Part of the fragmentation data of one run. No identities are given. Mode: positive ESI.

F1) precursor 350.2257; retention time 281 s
161.133 (100) 85.030 (46) 291.160 (19) 162.137 (17) 144.103 (10) 119.086 (9) 86.033 (6) 81.070 (4)

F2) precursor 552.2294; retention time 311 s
529.216 (100) 413.237 (100) 511.204 (64) 493.196 (50) 431.247 (43) 395.226 (34) 414.241 (34) 512.210 (28) 547.224 (28) 530.215 (23)

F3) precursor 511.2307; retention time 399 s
511.233 (100) 452.219 (13) 453.222 (9)

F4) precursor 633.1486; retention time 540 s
633.148 (100) 357.069 (7) 355.073 (6) 287.008 (5) 223.062 (5) 356.066 (4) 299.064 (4) 362.028 (4) 361.036 (4)

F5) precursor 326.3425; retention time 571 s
326.343 (100) 233.900 (11) 148.962 (6) 210.885 (5) 235.896 (5) 284.333 (5) 261.893 (4) 228.893 (4) 222.864 (4)

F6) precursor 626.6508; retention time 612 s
623.033 (100) 624.033 (63) 541.004 (13) 190.902 (11) 625.035 (8) 542.010 (7) 540.006 (6) 622.033 (5) 559.021 (4) 478.993 (4)

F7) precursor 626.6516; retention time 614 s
623.033 (100) 624.033 (77) 541.012 (11) 190.902 (11) 625.036 (11) 540.009 (7) 478.994 (6) 542.011 (6) 559.030 (5) 414.979 (5)

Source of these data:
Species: Homo sapiens
Acquired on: impact
Material: feces
Treatment: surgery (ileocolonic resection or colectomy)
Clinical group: ulcerative colitis
Dataset: SEED Grants - IBD Fecal
